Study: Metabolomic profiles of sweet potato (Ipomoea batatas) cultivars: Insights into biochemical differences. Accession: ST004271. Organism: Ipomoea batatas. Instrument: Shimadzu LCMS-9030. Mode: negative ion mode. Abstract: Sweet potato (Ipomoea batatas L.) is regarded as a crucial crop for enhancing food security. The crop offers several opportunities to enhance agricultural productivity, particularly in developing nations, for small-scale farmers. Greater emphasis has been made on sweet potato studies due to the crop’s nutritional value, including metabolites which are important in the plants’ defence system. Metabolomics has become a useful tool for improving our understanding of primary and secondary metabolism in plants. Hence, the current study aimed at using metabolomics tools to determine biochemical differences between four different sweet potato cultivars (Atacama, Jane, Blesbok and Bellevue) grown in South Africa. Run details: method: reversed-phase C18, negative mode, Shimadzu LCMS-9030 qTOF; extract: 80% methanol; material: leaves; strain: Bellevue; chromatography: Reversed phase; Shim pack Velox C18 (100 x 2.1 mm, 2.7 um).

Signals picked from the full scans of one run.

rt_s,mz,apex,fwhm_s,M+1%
244,589.2505,1.7e3,11,-
244,633.2206,1.6e3,5,-
244,539.2269,1.3e3,5,-
244,611.1166,9.1e2,2,-
244,547.2318,2.3e3,2,31
244,624.2399,2.1e3,4,-
244,617.2213,1.2e3,5,-
244,607.2978,1.2e3,10,-
244,627.1757,8.5e2,4,-
244,591.2510,2.8e3,2,-
244,415.1984,1.5e3,5,-
244,512.2233,1.3e3,7,-
244,539.1140,1.2e3,5,-
244,663.2674,1.1e3,2,-
244,383.1358,1.0e3,4,-
244,647.1424,1.0e3,4,-
244,515.4335,9.2e2,4,-
244,551.0964,8.7e2,2,-
244,702.2507,8.3e2,4,-
245,229.1446,1.7e3,4,-
245,652.2166,1.4e3,4,-
245,435.1304,1.4e3,5,-
245,413.1138,1.3e3,4,-
245,496.1945,1.1e3,7,-
245,697.2159,1.0e3,4,-
245,566.2251,9.4e2,2,-
245,927.2603,9.3e2,4,-
245,475.1534,9.2e2,5,-
245,695.2027,8.9e2,4,-
245,430.1563,2.4e3,4,-
245,663.1943,1.5e3,4,-
245,545.2616,1.4e3,5,-
245,661.1586,1.4e3,6,-
245,741.2459,1.3e3,6,-
245,765.2607,8.9e2,3,-
245,623.1437,2.8e3,5,35
245,417.2135,2.6e3,5,-
245,625.2420,1.2e3,7,-
245,420.1972,8.4e2,15,-
245,287.0960,2.4e3,4,-
245,701.2466,2.0e3,6,-
245,516.2377,1.7e3,1,-
245,457.1154,1.0e3,4,-
246,519.1886,2.8e3,5,-
246,784.2230,2.5e3,4,-
246,434.2491,1.3e3,4,-
246,451.0911,1.1e3,5,-
246,845.2532,1.1e3,2,-
246,555.2095,1.4e3,4,-
246,457.2083,1.1e3,6,-
246,481.2560,1.1e3,5,-
246,592.2677,8.7e2,3,-
246,551.2523,2.6e3,3,-
246,845.3837,1.6e3,3,58
246,667.3179,1.2e3,6,-
246,545.1304,9.2e2,8,-
246,249.0617,2.5e3,4,-
246,637.2501,1.7e3,4,56
246,515.2340,1.3e3,1,-
246,965.2684,1.1e3,4,-
246,367.1408,1.1e3,3,-
246,437.1460,9.6e2,5,-
246,521.2030,9.0e2,3,-
246,785.2269,1.8e3,4,-
246,479.1179,1.2e3,5,-
246,532.2460,8.1e2,3,-
247,807.2476,2.2e3,4,42
247,547.2767,1.3e3,4,-
247,520.1924,1.2e3,5,-
247,509.1052,1.0e3,5,-
247,447.1573,9.2e2,5,-
247,593.2786,2.4e3,6,-
247,581.2239,9.4e2,2,-
247,511.1856,8.3e2,4,-
247,554.1383,8.1e2,6,-
247,621.3094,1.5e3,6,-
247,915.2647,1.1e3,3,-
247,965.2749,1.0e3,2,-
247,945.2527,8.3e2,4,-
247,395.2134,1.4e3,2,-
247,565.1955,1.4e3,7,-
247,555.1502,1.3e3,6,-
247,481.1736,1.1e3,18,-
248,493.1755,1.2e3,8,-
248,819.2530,9.3e2,3,-
248,613.1975,8.6e2,3,-
248,411.1664,2.0e3,5,45
248,398.0100,2.0e3,6,-
248,659.1668,1.8e3,6,-
248,925.1527,1.7e3,4,52
248,629.1275,1.5e3,4,-
248,869.3306,1.1e3,4,-
248,414.1497,9.8e2,4,-
248,532.3006,9.7e2,2,-
248,971.3975,9.1e2,4,-
248,553.1346,1.8e3,6,-
248,532.2753,1.5e3,2,-
248,535.1824,1.3e3,5,-
248,829.1291,1.1e3,4,52
248,300.0277,8.1e2,5,-
248,787.2875,2.1e3,4,-
248,949.1503,2.0e3,4,53
248,941.1835,1.6e3,3,65
248,460.2281,1.3e3,12,-
248,894.1886,9.4e2,3,-
248,395.2594,9.1e2,2,-
248,625.3091,9.0e2,4,-
248,641.2501,3.1e3,5,36
248,665.2865,2.7e3,11,-
248,392.9928,1.6e3,6,-
248,500.2113,1.0e3,4,-
248,579.2877,9.0e2,3,-
248,829.2617,8.9e2,5,-
249,823.5579,1.8e3,5,44
249,413.2193,1.4e3,5,-
249,725.3470,1.2e3,4,-
249,395.2258,1.0e3,2,-
249,975.2266,1.0e3,4,-
249,515.2327,9.6e2,2,-
249,638.2942,9.0e2,3,-
249,396.1272,8.7e2,3,-
249,329.0676,8.1e2,5,-
249,416.9906,3.4e3,6,-
249,813.0075,3.1e3,4,41
249,893.1851,2.2e3,4,-
249,462.9960,2.1e3,6,-
249,515.2605,1.3e3,3,-
249,788.2907,9.8e2,4,-
249,313.0354,9.6e2,5,-
249,309.1018,9.6e2,4,-
249,396.2931,8.3e2,2,-
249,930.1740,8.1e2,3,-
249,396.1445,8.9e2,3,-
249,511.2223,8.7e2,2,-
249,637.2876,2.1e3,7,-
249,723.3651,9.0e2,5,-
249,915.2052,8.8e2,3,-
250,289.2185,1.2e3,2,-
250,490.1661,1.0e3,5,-
250,520.1198,1.0e3,5,-
250,567.2092,9.2e2,11,-
250,396.1934,9.0e2,3,-
250,333.1091,8.7e2,5,-
250,373.1877,2.2e3,4,-
250,419.2296,1.6e3,5,-
250,945.5982,3.3e3,4,50
250,603.2097,3.2e3,7,-
250,621.1443,1.2e3,3,-
250,536.2557,1.2e3,5,76
250,677.3203,9.9e2,3,-
250,499.1760,1.0e3,5,-
250,727.2526,9.9e2,6,-
250,724.6285,9.7e2,4,-
251,621.1479,1.7e3,5,-
251,563.1050,1.3e3,4,-
251,677.3320,9.6e2,2,-
251,596.8127,8.4e2,5,-
251,519.1158,3.1e3,4,-
251,791.4919,2.1e3,4,-
251,577.2843,2.0e3,5,35
251,711.3982,9.7e2,5,-
251,537.2047,9.1e2,2,-
251,604.2138,1.1e3,5,-
251,547.2235,1.1e3,2,-
251,557.1932,1.1e3,5,-
251,605.2231,1.0e3,7,-
251,703.2578,9.1e2,5,-
251,775.4738,1.6e3,5,49
251,537.2580,1.2e3,2,-
252,423.1669,2.9e3,5,30
252,725.3530,2.1e3,1,-
252,905.1819,1.2e3,4,-
252,724.6455,1.1e3,1,-
252,659.2402,1.9e3,7,-
252,596.3035,1.8e3,4,-
252,789.4827,1.0e3,5,47
252,667.3153,1.0e3,1,-
252,792.4958,1.0e3,4,-
252,571.0585,9.3e2,5,-
252,655.2330,8.7e2,2,-
252,291.1263,8.6e2,3,-
252,314.9773,1.6e3,2,-
252,511.1750,1.2e3,6,-
252,520.1748,1.2e3,4,-
252,466.1810,2.3e3,5,-
252,724.6853,1.6e3,3,-
252,605.3174,9.4e2,9,-
253,740.4950,2.8e3,5,49
253,275.1140,1.3e3,5,-
253,734.3043,1.1e3,5,-
253,725.3439,1.3e3,2,-
253,724.6639,1.2e3,2,-
253,596.2810,1.1e3,4,-
253,715.2637,9.9e2,1,-
253,660.2420,8.8e2,4,-
253,389.2556,1.6e3,5,-
253,723.6417,1.5e3,2,-
253,417.2496,1.4e3,9,-
253,319.1666,1.2e3,5,-
253,467.2142,2.9e3,5,27
253,675.2668,1.4e3,4,-
253,683.2860,1.2e3,10,-
253,312.1210,1.1e3,5,-
253,711.2902,9.9e2,3,-
253,515.2166,9.4e2,3,-
253,513.2027,2.7e3,6,-
253,573.2405,1.2e3,4,-
253,650.3120,1.1e3,4,-
253,639.2216,1.1e3,3,-
253,989.6239,1.1e3,4,-
253,597.2700,9.6e2,4,-
254,515.2405,2.4e3,1,-
254,493.2101,1.7e3,5,-
254,751.2829,1.1e3,3,-
254,615.2706,9.2e2,5,-
254,527.2470,8.4e2,1,-
254,462.2437,3.1e3,8,-
254,501.2352,2.7e3,5,-
254,515.2509,2.1e3,3,-
254,417.0661,1.8e3,4,-
254,591.2102,1.4e3,5,-
254,581.2651,1.4e3,5,49
254,601.2271,1.2e3,6,-
254,443.2299,1.2e3,5,-
254,525.2358,1.1e3,4,-
254,578.2779,1.1e3,2,-
254,666.2864,1.0e3,6,-
254,533.2026,8.6e2,4,-
254,745.2718,8.5e2,3,-
254,411.1751,1.2e3,1,-
254,611.1785,1.1e3,6,-
254,578.2696,1.0e3,2,-
254,647.2905,3.4e3,5,33
254,595.2792,3.1e3,7,-
254,649.3090,2.8e3,4,-
254,603.3023,2.1e3,4,41
254,617.2252,1.8e3,5,44
254,607.2987,1.7e3,5,-
254,511.2560,1.6e3,3,-
254,557.2611,1.1e3,4,-
254,599.2109,1.1e3,3,-
254,441.2139,8.2e2,4,-
255,619.2789,1.5e3,4,53
255,593.2254,1.4e3,4,-
255,485.2402,1.4e3,5,-
255,667.2898,1.0e3,3,-
255,514.2054,8.5e2,6,-
255,571.2397,2.9e3,8,-
255,577.2749,2.3e3,3,-
255,661.2558,2.0e3,6,45
255,421.2091,1.3e3,4,-
255,563.3087,9.4e2,7,-
255,502.2390,8.4e2,7,-
255,451.2114,2.4e3,3,-
255,569.2245,2.0e3,6,-
255,457.2451,1.7e3,7,-
255,533.2406,1.7e3,5,-
255,559.1850,1.3e3,4,-
255,575.2519,2.4e3,5,39
255,335.1176,1.2e3,6,-
255,595.1458,1.1e3,3,-
255,381.1237,8.7e2,4,-
255,603.1740,1.4e3,5,-
255,617.2645,9.3e2,3,-
255,447.0007,8.9e2,3,-
255,291.0915,8.8e2,5,-
256,299.0565,1.2e3,5,-
256,572.2416,9.6e2,7,-
256,505.3887,2.0e3,1,-
256,935.2632,1.4e3,3,-
256,953.1840,1.0e3,3,59
256,961.1866,8.7e2,4,-
256,409.3183,1.3e3,1,-
256,827.0231,1.2e3,4,-
256,507.2133,8.6e2,1,-
256,533.2072,8.1e2,6,-
256,469.1667,2.8e3,4,28
256,409.5000,2.7e3,2,-
256,919.1987,1.8e3,4,55
256,812.0312,8.6e2,4,-
257,897.1951,1.0e3,4,-
257,941.1828,2.3e3,6,52
257,409.5251,2.0e3,1,-
257,647.2785,1.5e3,3,-
257,409.2394,1.2e3,2,-
257,300.0234,1.1e3,7,-
257,408.9717,8.4e2,2,-
257,582.1961,1.0e3,3,-
257,933.2501,8.4e2,4,-
257,381.0130,2.3e3,6,-
257,811.0272,2.0e3,4,-
257,410.7804,1.6e3,6,-
257,314.9669,1.5e3,2,-
257,432.0096,1.3e3,10,-
257,409.6314,1.6e3,3,-
257,928.1582,1.4e3,5,-
258,410.4249,1.9e3,7,-
258,410.5258,1.9e3,7,-
258,409.5874,1.7e3,1,-
258,653.1197,3.2e3,3,-
258,409.9221,3.0e3,5,81
258,330.0706,2.8e3,6,23
258,298.9485,2.8e3,2,-
258,455.1625,2.7e3,4,-
258,410.8096,1.5e3,6,-
258,411.3540,1.1e3,5,40
258,601.2198,9.6e2,2,-
258,409.6607,3.1e3,5,30
258,410.1815,2.1e3,6,59
258,411.1328,1.6e3,6,39
258,410.8327,1.3e3,5,-
258,411.7206,9.5e2,7,-
258,410.6365,9.1e2,5,-
258,991.2480,8.3e2,3,-
258,409.7529,3.4e3,5,69
258,409.7771,3.4e3,5,63
258,581.1922,3.2e3,4,-
258,409.5694,3.2e3,4,-
258,409.7055,3.0e3,3,37
258,410.3998,2.5e3,6,-
258,409.8963,2.3e3,4,-
258,565.1970,1.6e3,4,36
258,410.7476,1.5e3,6,-
258,411.3777,1.3e3,6,-
258,410.9095,1.2e3,5,-
258,411.2568,1.2e3,6,-
258,411.4033,1.2e3,5,-
258,410.9637,1.0e3,6,-
259,409.3758,2.4e3,5,-
259,409.3924,2.2e3,5,-
259,409.3081,2.0e3,4,-
259,411.1605,1.7e3,7,46
259,654.1230,1.2e3,4,44
259,857.0113,1.0e3,6,-
259,412.1052,8.6e2,5,-
259,409.6149,3.0e3,1,107
259,409.9944,2.6e3,5,100
259,410.5580,1.9e3,6,42
259,410.7161,1.6e3,6,-
259,411.3030,1.6e3,6,-
259,411.3309,1.4e3,7,-
259,410.9382,1.1e3,6,117
259,409.4234,3.2e3,5,-
259,409.3235,3.0e3,5,-
259,410.2299,2.6e3,7,-
259,410.3037,2.2e3,6,-
259,298.9322,1.5e3,4,-
259,945.2459,1.2e3,1,-
259,411.2340,1.2e3,7,-
259,659.1666,1.1e3,4,-
259,411.7527,1.1e3,6,-
259,585.2111,9.2e2,1,-
259,989.2418,3.0e3,6,47
259,413.0257,3.0e3,6,-
259,410.4979,2.4e3,6,-
259,410.2798,2.3e3,6,55
259,410.3756,2.3e3,6,65
259,611.2395,1.5e3,2,38
259,411.1881,1.1e3,6,-
259,411.6587,9.2e2,6,-
259,412.6609,8.8e2,6,-
259,763.1209,2.1e3,6,-
259,863.0204,1.3e3,6,-
259,412.1660,8.1e2,7,-
260,409.8498,3.2e3,3,83
260,410.1354,3.1e3,6,80
260,941.3150,2.1e3,5,38
260,298.9161,1.3e3,2,-
260,743.2577,1.2e3,6,-
260,412.1371,1.1e3,7,-
260,759.0836,1.0e3,4,-
260,411.7847,1.0e3,6,-
260,411.5895,8.4e2,6,-
260,410.1608,3.4e3,6,-
260,921.2159,1.2e3,4,58
260,433.2081,1.1e3,10,-
260,409.6309,1.5e3,2,-
260,413.0180,1.3e3,2,-
260,349.0505,3.2e3,6,23
260,411.6890,1.1e3,6,-
260,743.2247,9.6e2,4,-
261,478.0150,2.1e3,11,-
261,314.9757,1.8e3,2,-
261,408.9635,1.8e3,1,-
261,467.1936,9.1e2,4,-
261,900.3128,1.1e3,3,60
261,408.9393,1.7e3,2,-
261,407.2665,8.2e2,2,-
261,621.2566,3.4e3,6,38
261,745.2399,1.5e3,6,46
261,915.2980,1.3e3,3,-
261,531.2821,1.2e3,11,-
261,511.1822,1.2e3,6,-
261,743.2232,8.3e2,2,-
261,375.2030,2.0e3,6,-
261,479.0116,9.9e2,12,-
262,409.2283,1.2e3,1,-
262,809.3262,8.3e2,10,-
262,313.9285,1.6e3,2,-
262,709.3452,1.6e3,6,-
